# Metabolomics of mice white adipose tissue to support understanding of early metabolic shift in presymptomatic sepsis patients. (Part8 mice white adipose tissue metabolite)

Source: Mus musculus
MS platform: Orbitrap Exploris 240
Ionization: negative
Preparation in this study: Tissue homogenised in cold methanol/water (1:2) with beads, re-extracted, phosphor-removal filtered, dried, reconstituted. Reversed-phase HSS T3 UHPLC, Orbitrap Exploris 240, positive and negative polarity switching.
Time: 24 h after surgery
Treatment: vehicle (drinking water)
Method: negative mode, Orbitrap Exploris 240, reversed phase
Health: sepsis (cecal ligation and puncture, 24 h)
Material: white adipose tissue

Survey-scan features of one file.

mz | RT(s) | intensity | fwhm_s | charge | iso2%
168.836 | 822 | 3.4e4 | 6 | - | -
437.814 | 822 | 3.3e4 | 30 | - | -
522.776 | 822 | 3.8e4 | 39 | - | -
166.994 | 823 | 4.4e4 | 93 | - | -
793.691 | 823 | 3.8e4 | 12 | - | -
141.936 | 823 | 3.5e4 | 24 | - | -
299.824 | 823 | 3.5e4 | 11 | - | -
557.871 | 823 | 3.5e4 | 26 | - | -
327.906 | 823 | 3.2e4 | 5 | - | -
174.951 | 823 | 3.2e4 | 14 | - | -
748.725 | 824 | 3.5e4 | 5 | - | -
133.904 | 824 | 3.4e4 | 21 | - | -
507.876 | 824 | 3.3e4 | 10 | - | -
816.709 | 824 | 3.1e4 | 5 | - | -
538.802 | 824 | 3.9e4 | 7 | - | -
102.933 | 825 | 8.1e4 | 3 | - | -
463.890 | 825 | 4.6e4 | 14 | - | -
176.949 | 825 | 4.2e4 | 5 | - | -
451.808 | 825 | 4.0e4 | 67 | - | -
403.850 | 825 | 3.3e4 | 26 | - | -
192.890 | 826 | 4.6e4 | 17 | - | -
426.829 | 826 | 4.2e4 | 39 | - | -
263.866 | 826 | 4.1e4 | 42 | - | -
147.942 | 826 | 3.4e4 | 17 | - | -
343.893 | 826 | 3.2e4 | 3 | - | -
165.894 | 826 | 4.1e4 | 9 | - | -
246.908 | 826 | 3.6e4 | 24 | - | -
209.928 | 826 | 3.5e4 | 13 | - | -
214.880 | 827 | 3.5e4 | 9 | - | -
123.911 | 827 | 3.5e4 | 9 | - | -
418.846 | 827 | 3.4e4 | 5 | - | -
222.950 | 828 | 1.0e5 | 20 | - | -
673.742 | 828 | 4.8e4 | 78 | - | -
335.881 | 828 | 3.4e4 | 4 | - | -
173.876 | 828 | 3.1e4 | 6 | - | -
219.951 | 828 | 1.3e5 | 15 | - | -
619.767 | 828 | 4.5e4 | 40 | - | -
404.954 | 828 | 3.3e4 | 20 | - | -
594.838 | 828 | 3.1e4 | 8 | - | -
102.934 | 829 | 8.8e4 | 5 | - | -
100.905 | 829 | 3.6e4 | 7 | - | -
306.908 | 829 | 3.4e4 | 9 | - | -
305.910 | 829 | 3.4e4 | 11 | - | -
186.888 | 829 | 3.1e4 | 9 | - | -
162.934 | 830 | 3.7e4 | 17 | - | -
290.890 | 830 | 3.9e4 | 11 | - | -
132.923 | 830 | 3.8e4 | 32 | - | -
466.795 | 830 | 3.7e4 | 20 | - | -
244.884 | 830 | 3.5e4 | 7 | - | -
223.901 | 831 | 1.3e5 | 33 | - | -
748.724 | 831 | 4.8e4 | 5 | - | -
617.767 | 831 | 3.9e4 | 8 | - | -
263.866 | 831 | 3.7e4 | 9 | - | -
100.953 | 831 | 3.4e4 | 18 | - | -
669.750 | 832 | 4.2e4 | 16 | - | -
206.855 | 832 | 3.8e4 | 6 | - | -
101.981 | 832 | 3.5e4 | 19 | - | -
118.993 | 833 | 3.5e4 | 9 | - | -
384.874 | 834 | 5.8e4 | 16 | - | -
216.870 | 834 | 3.2e4 | 8 | - | -
238.858 | 834 | 4.0e4 | 54 | - | -
297.925 | 834 | 3.8e4 | 20 | - | -
319.890 | 834 | 3.6e4 | 28 | - | -
455.787 | 834 | 3.2e4 | 17 | - | -
87.925 | 835 | 5.3e4 | 85 | - | -
496.790 | 835 | 3.9e4 | 34 | - | -
525.772 | 835 | 3.6e4 | 17 | - | -
778.711 | 835 | 3.1e4 | 14 | - | -
535.807 | 835 | 3.1e4 | 16 | - | -
241.914 | 836 | 5.6e4 | 5 | - | -
127.942 | 836 | 5.3e4 | 26 | - | -
83.931 | 836 | 5.0e4 | 19 | - | -
527.808 | 836 | 3.5e4 | 18 | - | -
641.777 | 836 | 3.1e4 | 8 | - | -
398.887 | 836 | 3.1e4 | 7 | - | -
200.859 | 836 | 8.4e4 | 4 | - | -
174.926 | 836 | 4.0e4 | 49 | - | -
142.929 | 836 | 3.2e4 | 3 | - | -
182.902 | 837 | 3.8e4 | 34 | - | -
541.824 | 837 | 3.7e4 | 36 | - | -
262.858 | 837 | 3.7e4 | 31 | - | -
426.829 | 837 | 3.6e4 | 11 | - | -
218.952 | 838 | 3.8e4 | 60 | - | -
402.851 | 838 | 3.3e4 | 12 | - | -
219.950 | 838 | 9.5e4 | 5 | - | -
121.923 | 838 | 4.6e4 | 84 | - | -
270.971 | 839 | 4.4e4 | 101 | - | -
228.897 | 839 | 3.8e4 | 13 | - | -
172.830 | 839 | 3.4e4 | 11 | - | -
679.705 | 839 | 3.3e4 | 17 | - | -
591.762 | 840 | 3.1e4 | 7 | - | -
519.778 | 840 | 3.9e4 | 44 | - | -
612.748 | 841 | 3.4e4 | 7 | - | -
557.814 | 841 | 3.4e4 | 7 | - | -
343.893 | 841 | 3.2e4 | 20 | - | -
175.962 | 842 | 5.8e4 | 46 | - | -
192.890 | 842 | 3.2e4 | 9 | - | -
89.941 | 842 | 4.4e4 | 13 | - | -
251.915 | 842 | 4.3e4 | 40 | - | -
617.768 | 842 | 4.0e4 | 18 | - | -
189.889 | 842 | 3.5e4 | 10 | - | -
522.777 | 842 | 3.3e4 | 7 | - | -
418.846 | 842 | 3.1e4 | 5 | - | -
102.934 | 843 | 8.4e4 | 15 | - | -
208.977 | 843 | 3.3e4 | 7 | - | -
100.953 | 843 | 3.2e4 | 14 | - | -
530.792 | 843 | 4.0e4 | 11 | - | -
146.884 | 843 | 3.1e4 | 9 | - | -
263.866 | 844 | 4.5e4 | 15 | - | -
124.891 | 844 | 4.2e4 | 65 | - | -
474.781 | 844 | 4.0e4 | 20 | - | -
414.851 | 844 | 3.5e4 | 16 | - | -
407.879 | 844 | 3.5e4 | 49 | - | -
189.940 | 844 | 3.4e4 | 28 | - | -
367.877 | 844 | 3.4e4 | 13 | - | -
133.907 | 845 | 2.0e5 | 80 | - | -
535.807 | 845 | 3.4e4 | 10 | - | -
118.993 | 845 | 3.4e4 | 15 | - | -
219.951 | 845 | 1.2e5 | 10 | - | -
515.823 | 845 | 5.3e4 | 40 | - | -
127.942 | 845 | 4.6e4 | 9 | - | -
83.931 | 845 | 4.1e4 | 9 | - | -
538.826 | 845 | 3.2e4 | 15 | - | -
678.797 | 846 | 4.1e4 | 9 | - | -
165.894 | 846 | 3.8e4 | 7 | - | -
173.876 | 846 | 3.4e4 | 5 | - | -
114.949 | 846 | 3.4e4 | 5 | - | -
320.833 | 846 | 3.2e4 | 11 | - | -
304.914 | 847 | 5.0e4 | 14 | - | -
209.919 | 847 | 4.3e4 | 14 | - | -
557.871 | 847 | 4.1e4 | 20 | - | -
134.988 | 847 | 3.3e4 | 8 | - | -
507.876 | 847 | 3.1e4 | 18 | - | -
102.934 | 847 | 8.2e4 | 9 | - | -
117.000 | 847 | 3.4e4 | 9 | - | -
136.872 | 847 | 3.4e4 | 8 | - | -
203.074 | 847 | 3.3e4 | 12 | - | -
236.920 | 847 | 3.1e4 | 14 | - | -
598.855 | 848 | 4.1e4 | 6 | - | -
246.908 | 848 | 3.6e4 | 8 | - | -
641.776 | 848 | 3.5e4 | 9 | - | -
464.803 | 849 | 5.0e4 | 236 | - | -
539.826 | 849 | 3.4e4 | 18 | - | -
147.942 | 849 | 3.3e4 | 19 | - | -
333.864 | 849 | 3.1e4 | 9 | - | -
231.871 | 850 | 4.3e4 | 63 | - | -
318.798 | 850 | 3.9e4 | 24 | - | -
667.704 | 850 | 3.4e4 | 5 | - | -
204.974 | 850 | 3.3e4 | 24 | - | -
594.838 | 850 | 3.2e4 | 9 | - | -
477.778 | 850 | 3.2e4 | 13 | - | -
500.784 | 850 | 3.1e4 | 7 | - | -
619.767 | 851 | 4.2e4 | 7 | - | -
285.853 | 851 | 3.7e4 | 68 | - | -
206.855 | 851 | 3.7e4 | 38 | - | -
556.719 | 851 | 3.5e4 | 11 | - | -
251.938 | 852 | 4.5e4 | 99 | - | -
348.839 | 852 | 4.1e4 | 27 | - | -
517.779 | 852 | 3.8e4 | 40 | - | -
488.807 | 852 | 3.7e4 | 11 | - | -
325.907 | 852 | 3.4e4 | 24 | - | -
426.103 | 852 | 3.2e4 | 7 | - | -
132.923 | 853 | 3.9e4 | 16 | - | -
452.923 | 853 | 3.8e4 | 14 | - | -
355.849 | 853 | 3.7e4 | 14 | - | -
219.951 | 853 | 1.1e5 | 9 | - | -
330.899 | 853 | 4.3e4 | 7 | - | -
276.896 | 853 | 3.4e4 | 15 | - | -
172.830 | 853 | 3.3e4 | 6 | - | -
293.179 | 853 | 3.3e4 | 5 | - | -
403.849 | 854 | 3.7e4 | 8 | - | -
522.777 | 854 | 3.1e4 | 5 | - | -
778.711 | 855 | 3.9e4 | 11 | - | -
327.906 | 855 | 3.8e4 | 28 | - | -
218.868 | 855 | 3.3e4 | 14 | - | -
437.814 | 855 | 3.2e4 | 22 | - | -
330.827 | 855 | 3.2e4 | 8 | - | -
223.901 | 856 | 1.3e5 | 25 | - | -
241.914 | 856 | 6.9e4 | 13 | - | -
127.942 | 856 | 5.2e4 | 10 | - | -
133.904 | 856 | 3.9e4 | 18 | - | -
131.944 | 856 | 3.9e4 | 11 | - | -
142.929 | 856 | 3.6e4 | 8 | - | -
165.894 | 856 | 3.6e4 | 6 | - | -
178.961 | 856 | 3.4e4 | 4 | - | -
290.937 | 856 | 3.3e4 | 5 | - | -
186.934 | 856 | 3.1e4 | 7 | - | -
174.926 | 857 | 4.1e4 | 26 | - | -
582.881 | 857 | 3.7e4 | 22 | - | -
192.890 | 857 | 3.7e4 | 11 | - | -
256.868 | 857 | 3.3e4 | 9 | - | -
204.974 | 857 | 4.0e4 | 7 | - | -
507.876 | 857 | 3.6e4 | 5 | - | -
597.790 | 857 | 3.2e4 | 6 | - | -
344.864 | 857 | 3.1e4 | 22 | - | -
793.690 | 858 | 4.1e4 | 30 | - | -
102.933 | 859 | 7.3e4 | 7 | - | -
544.818 | 859 | 4.0e4 | 47 | - | -
669.750 | 859 | 3.9e4 | 20 | - | -
261.881 | 859 | 3.7e4 | 6 | - | -
271.874 | 859 | 3.5e4 | 25 | - | -
162.934 | 860 | 3.6e4 | 26 | - | -
158.893 | 860 | 3.5e4 | 7 | - | -
171.947 | 861 | 4.3e4 | 11 | - | -
450.842 | 861 | 3.6e4 | 12 | - | -
189.889 | 861 | 3.3e4 | 14 | - | -
159.887 | 861 | 3.3e4 | 5 | - | -
483.792 | 861 | 3.2e4 | 6 | - | -
756.740 | 861 | 3.1e4 | 13 | - | -
216.870 | 861 | 3.9e4 | 28 | - | -
100.953 | 861 | 3.8e4 | 4 | - | -
174.952 | 861 | 3.5e4 | 18 | - | -
690.749 | 861 | 3.4e4 | 8 | - | -
321.872 | 861 | 3.2e4 | 9 | - | -
224.909 | 862 | 4.3e4 | 26 | - | -
556.720 | 862 | 3.6e4 | 5 | - | -
340.203 | 862 | 3.5e4 | 41 | - | -
553.875 | 862 | 3.1e4 | 6 | - | -
503.155 | 863 | 6.7e4 | 14 | - | -
463.890 | 863 | 4.4e4 | 31 | - | -
419.240 | 863 | 4.1e4 | 9 | - | -
328.890 | 863 | 3.4e4 | 16 | - | -
102.933 | 863 | 6.6e4 | 8 | - | -
633.166 | 863 | 6.5e4 | 14 | - | -
468.816 | 863 | 3.8e4 | 17 | - | -
330.826 | 863 | 3.6e4 | 4 | - | -
475.195 | 864 | 9.0e4 | 12 | - | -
575.125 | 864 | 7.0e4 | 12 | - | -
598.854 | 864 | 4.1e4 | 28 | - | -
594.838 | 864 | 3.8e4 | 7 | - | -
538.187 | 864 | 3.6e4 | 12 | - | -
189.940 | 864 | 3.3e4 | 5 | - | -
542.180 | 864 | 3.2e4 | 6 | - | -
454.135 | 865 | 1.6e5 | 12 | - | -
219.951 | 865 | 1.3e5 | 36 | - | -
450.184 | 865 | 1.3e5 | 13 | 1 | 31
565.096 | 865 | 4.9e4 | 12 | - | -
231.871 | 865 | 3.7e4 | 15 | - | -
186.934 | 865 | 3.6e4 | 7 | - | -
123.911 | 865 | 3.5e4 | 7 | - | -
83.931 | 865 | 3.4e4 | 5 | - | -
271.874 | 865 | 3.1e4 | 6 | - | -
460.213 | 865 | 1.5e5 | 14 | 1 | -
440.155 | 865 | 6.9e4 | 12 | - | -
712.459 | 865 | 6.4e4 | 7 | - | -
444.106 | 865 | 6.2e4 | 11 | - | -
500.156 | 865 | 4.4e4 | 10 | - | -
164.895 | 865 | 3.2e4 | 8 | - | -
306.924 | 865 | 3.2e4 | 9 | - | -
425.170 | 866 | 1.7e5 | 12 | 1 | -
383.189 | 866 | 1.5e5 | 9 | - | -
402.163 | 866 | 9.9e4 | 11 | - | -
470.198 | 866 | 9.8e4 | 12 | - | -
446.103 | 866 | 6.5e4 | 12 | - | -
195.855 | 866 | 3.8e4 | 19 | - | -
203.074 | 866 | 3.3e4 | 12 | - | -
136.892 | 866 | 3.3e4 | 8 | - | -
456.132 | 867 | 8.9e4 | 14 | - | -
487.170 | 867 | 7.1e4 | 14 | - | -
473.191 | 867 | 6.5e4 | 13 | - | -
455.138 | 867 | 3.7e4 | 11 | - | -
588.103 | 867 | 3.5e4 | 3 | - | -
264.889 | 867 | 3.4e4 | 16 | - | -
445.239 | 867 | 6.9e4 | 16 | - | -
672.780 | 867 | 4.9e4 | 49 | - | -
390.873 | 867 | 4.8e4 | 67 | - | -
118.993 | 867 | 4.1e4 | 36 | - | -
308.864 | 867 | 4.1e4 | 26 | - | -
617.768 | 868 | 4.4e4 | 3 | - | -
501.155 | 868 | 4.2e4 | 14 | - | -
248.922 | 868 | 3.9e4 | 28 | - | -
471.200 | 868 | 3.8e4 | 10 | - | -
324.908 | 868 | 3.3e4 | 31 | - | -
223.901 | 869 | 1.2e5 | 16 | - | -
507.876 | 869 | 3.8e4 | 9 | - | -
238.858 | 869 | 3.4e4 | 24 | - | -
327.906 | 869 | 4.1e4 | 12 | - | -
306.908 | 870 | 3.8e4 | 13 | - | -
325.907 | 870 | 3.5e4 | 26 | - | -
134.875 | 870 | 3.4e4 | 13 | - | -
155.897 | 870 | 3.4e4 | 7 | - | -
101.981 | 871 | 3.9e4 | 5 | - | -
468.816 | 871 | 3.8e4 | 28 | - | -
624.708 | 871 | 3.7e4 | 14 | - | -
290.890 | 871 | 3.3e4 | 5 | - | -
147.942 | 871 | 3.2e4 | 20 | - | -
348.839 | 871 | 4.4e4 | 22 | - | -
276.896 | 871 | 4.1e4 | 18 | - | -
306.859 | 871 | 3.6e4 | 5 | - | -
550.799 | 871 | 3.2e4 | 8 | - | -
132.923 | 871 | 3.2e4 | 6 | - | -
426.829 | 872 | 4.0e4 | 40 | - | -
538.801 | 872 | 3.9e4 | 11 | - | -
141.936 | 872 | 3.1e4 | 5 | - | -
690.752 | 872 | 3.5e4 | 5 | - | -
306.924 | 872 | 3.2e4 | 7 | - | -
189.940 | 873 | 3.0e4 | 4 | - | -
171.947 | 874 | 3.5e4 | 12 | - | -
319.890 | 874 | 3.2e4 | 11 | - | -
333.864 | 874 | 3.2e4 | 12 | - | -
102.933 | 874 | 7.3e4 | 6 | - | -
204.897 | 874 | 3.3e4 | 16 | - | -
157.881 | 874 | 3.3e4 | 6 | - | -
403.849 | 875 | 3.5e4 | 9 | - | -
657.717 | 875 | 3.4e4 | 5 | - | -
83.931 | 876 | 5.2e4 | 9 | - | -
284.878 | 876 | 4.0e4 | 14 | - | -
174.952 | 876 | 3.8e4 | 6 | - | -
142.929 | 876 | 3.3e4 | 5 | - | -
285.853 | 876 | 3.3e4 | 10 | - | -
553.876 | 876 | 4.0e4 | 7 | - | -
493.819 | 876 | 3.1e4 | 8 | - | -
208.977 | 877 | 3.3e4 | 16 | - | -
162.934 | 877 | 3.3e4 | 3 | - | -
209.928 | 877 | 3.1e4 | 5 | - | -
308.864 | 878 | 4.8e4 | 7 | - | -
557.870 | 878 | 4.5e4 | 14 | - | -
617.767 | 878 | 4.4e4 | 8 | - | -
178.961 | 879 | 4.0e4 | 11 | - | -
172.831 | 879 | 3.9e4 | 17 | - | -
250.884 | 879 | 3.7e4 | 29 | - | -
556.720 | 879 | 3.1e4 | 12 | - | -
102.934 | 880 | 7.9e4 | 5 | - | -
175.962 | 880 | 6.0e4 | 7 | - | -
123.911 | 880 | 3.4e4 | 20 | - | -
100.953 | 880 | 4.8e4 | 14 | - | -
367.877 | 880 | 4.2e4 | 7 | - | -
340.203 | 880 | 3.1e4 | 15 | - | -
748.724 | 881 | 3.7e4 | 14 | - | -
236.880 | 881 | 3.4e4 | 7 | - | -
178.904 | 882 | 3.9e4 | 7 | - | -
437.814 | 882 | 3.4e4 | 8 | - | -
189.889 | 882 | 3.1e4 | 20 | - | -
266.896 | 882 | 3.3e4 | 17 | - | -
535.808 | 882 | 3.2e4 | 7 | - | -
173.876 | 882 | 3.1e4 | 8 | - | -
306.908 | 882 | 3.1e4 | 6 | - | -
102.933 | 883 | 7.3e4 | 5 | - | -
363.882 | 883 | 4.0e4 | 4 | - | -
544.818 | 883 | 3.8e4 | 11 | - | -
455.787 | 883 | 3.1e4 | 6 | - | -
464.803 | 884 | 3.9e4 | 12 | - | -
403.849 | 884 | 3.4e4 | 13 | - | -
541.824 | 884 | 4.2e4 | 41 | - | -
538.801 | 884 | 3.4e4 | 15 | - | -
127.942 | 885 | 3.9e4 | 5 | - | -
327.906 | 885 | 3.5e4 | 4 | - | -
100.905 | 885 | 3.5e4 | 15 | - | -
119.033 | 885 | 3.3e4 | 11 | - | -
132.923 | 886 | 4.5e4 | 15 | - | -
312.837 | 886 | 4.4e4 | 11 | - | -
413.195 | 886 | 3.7e4 | 7 | - | -
276.896 | 886 | 3.5e4 | 9 | - | -
260.902 | 886 | 3.5e4 | 19 | - | -
221.842 | 886 | 3.4e4 | 7 | - | -
204.018 | 886 | 5.0e4 | 20 | - | -
201.866 | 886 | 3.8e4 | 7 | - | -
550.800 | 886 | 3.6e4 | 9 | - | -
591.762 | 886 | 3.3e4 | 9 | - | -
557.871 | 886 | 3.2e4 | 6 | - | -
285.853 | 888 | 4.1e4 | 4 | - | -
561.865 | 888 | 3.1e4 | 5 | - | -
500.785 | 888 | 3.8e4 | 12 | - | -
553.876 | 888 | 3.2e4 | 7 | - | -
369.878 | 888 | 3.2e4 | 8 | - | -
171.947 | 890 | 3.4e4 | 8 | - | -
133.904 | 890 | 3.2e4 | 7 | - | -
147.935 | 890 | 3.2e4 | 34 | - | -
102.934 | 890 | 7.9e4 | 8 | - | -
744.784 | 891 | 3.3e4 | 9 | - | -
355.849 | 892 | 3.4e4 | 7 | - | -
157.863 | 892 | 3.3e4 | 5 | - | -
611.717 | 892 | 3.2e4 | 20 | - | -
594.838 | 894 | 3.6e4 | 11 | - | -
464.803 | 894 | 3.9e4 | 3 | - | -
174.952 | 894 | 3.3e4 | 13 | - | -
325.907 | 894 | 3.3e4 | 11 | - | -
755.078 | 896 | 4.2e4 | 7 | - | -
230.905 | 896 | 3.7e4 | 5 | - | -
259.872 | 897 | 3.6e4 | 9 | - | -
